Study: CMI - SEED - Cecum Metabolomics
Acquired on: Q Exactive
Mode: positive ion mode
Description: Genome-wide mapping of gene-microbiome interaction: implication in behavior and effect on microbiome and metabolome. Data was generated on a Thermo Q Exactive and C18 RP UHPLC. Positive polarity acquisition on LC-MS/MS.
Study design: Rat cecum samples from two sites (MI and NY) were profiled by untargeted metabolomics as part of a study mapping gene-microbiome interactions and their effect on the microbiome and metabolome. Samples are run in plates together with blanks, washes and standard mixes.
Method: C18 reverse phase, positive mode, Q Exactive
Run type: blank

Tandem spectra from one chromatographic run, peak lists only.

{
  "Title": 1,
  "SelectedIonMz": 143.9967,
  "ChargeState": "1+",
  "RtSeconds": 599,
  "masses": [56.9651, 60.9580, 62.9293, 78.9971, 79.0179, 84.9597, 88.0229, 97.0076, 102.0129, 102.9700, 103.9555, 120.0234, 120.9809, 121.9660, 122.0191],
  "heights": [2, 2, 15, 4, 7, 79, 3, 24, 3, 11, 9, 63, 2, 100, 94]
}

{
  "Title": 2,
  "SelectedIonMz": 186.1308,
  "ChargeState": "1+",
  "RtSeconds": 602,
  "masses": [61.0109, 84.9595, 88.0215, 93.0365, 163.1154, 186.1274],
  "heights": [7, 23, 26, 7, 12, 100]
}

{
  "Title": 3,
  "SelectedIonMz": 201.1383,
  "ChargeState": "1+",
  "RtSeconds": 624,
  "masses": [51.9272, 117.9595, 119.9570, 131.9747, 201.1381],
  "heights": [3, 15, 19, 3, 100]
}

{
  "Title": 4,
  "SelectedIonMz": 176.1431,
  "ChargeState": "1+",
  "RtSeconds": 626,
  "masses": [134.0963, 176.1430],
  "heights": [19, 100]
}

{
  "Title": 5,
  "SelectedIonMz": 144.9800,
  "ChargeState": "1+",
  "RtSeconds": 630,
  "masses": [62.9294, 103.9554, 121.9660, 144.9819],
  "heights": [19, 13, 100, 4]
}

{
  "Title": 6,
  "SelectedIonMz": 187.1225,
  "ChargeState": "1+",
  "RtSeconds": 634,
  "masses": [70.9154, 83.0855, 88.0215, 116.1066, 122.9640, 132.8618, 141.8722, 145.9799, 154.9548, 163.9871, 187.1225],
  "heights": [2, 2, 18, 3, 11, 2, 2, 2, 2, 3, 100]
}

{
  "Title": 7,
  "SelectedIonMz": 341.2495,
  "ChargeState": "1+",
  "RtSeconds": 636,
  "masses": [81.0697, 95.0157, 295.8937, 301.1400, 341.2491],
  "heights": [9, 13, 10, 100, 38]
}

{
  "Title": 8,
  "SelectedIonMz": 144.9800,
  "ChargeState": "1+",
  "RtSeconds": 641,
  "masses": [62.9293, 103.9554, 121.9659, 144.9819],
  "heights": [19, 14, 100, 4]
}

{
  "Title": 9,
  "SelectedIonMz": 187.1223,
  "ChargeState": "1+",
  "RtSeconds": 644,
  "masses": [63.9110, 83.0851, 88.0215, 94.8951, 122.9640, 123.9639, 145.9799, 187.1224],
  "heights": [1, 3, 13, 2, 12, 4, 2, 100]
}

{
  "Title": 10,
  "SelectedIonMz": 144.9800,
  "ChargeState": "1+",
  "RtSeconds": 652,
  "masses": [62.9293, 103.9554, 121.9658, 144.9818],
  "heights": [20, 13, 100, 4]
}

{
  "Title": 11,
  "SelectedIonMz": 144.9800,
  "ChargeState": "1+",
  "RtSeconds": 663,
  "masses": [62.9294, 103.9554, 120.9646, 121.9660, 144.9822],
  "heights": [19, 15, 2, 100, 5]
}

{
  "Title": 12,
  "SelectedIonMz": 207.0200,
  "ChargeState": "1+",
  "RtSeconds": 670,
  "masses": [115.9640, 116.9715, 133.9745, 165.9910, 179.8765, 184.0016, 191.1383],
  "heights": [100, 4, 31, 5, 2, 11, 2]
}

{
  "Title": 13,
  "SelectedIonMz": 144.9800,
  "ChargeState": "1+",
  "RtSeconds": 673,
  "masses": [62.9294, 103.9555, 121.9660, 144.9818],
  "heights": [21, 14, 100, 5]
}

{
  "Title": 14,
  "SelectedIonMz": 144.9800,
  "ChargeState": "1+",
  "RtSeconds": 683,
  "masses": [62.9293, 103.9555, 121.9659, 144.9820],
  "heights": [21, 14, 100, 6]
}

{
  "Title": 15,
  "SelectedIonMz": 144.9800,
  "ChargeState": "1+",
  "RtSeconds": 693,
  "masses": [62.9294, 103.9553, 121.9660, 144.9818],
  "heights": [20, 15, 100, 5]
}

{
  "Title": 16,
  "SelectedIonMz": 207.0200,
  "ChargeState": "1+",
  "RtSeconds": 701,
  "masses": [115.9640, 133.9745, 139.9436, 142.9749, 165.9907, 184.0015],
  "heights": [100, 26, 2, 2, 5, 9]
}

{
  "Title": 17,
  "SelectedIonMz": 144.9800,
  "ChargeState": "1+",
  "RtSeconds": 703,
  "masses": [62.9293, 103.9555, 121.9659],
  "heights": [20, 11, 100]
}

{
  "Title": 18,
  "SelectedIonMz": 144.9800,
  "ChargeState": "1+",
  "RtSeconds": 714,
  "masses": [62.9293, 103.9552, 121.9659, 144.9825],
  "heights": [20, 11, 100, 5]
}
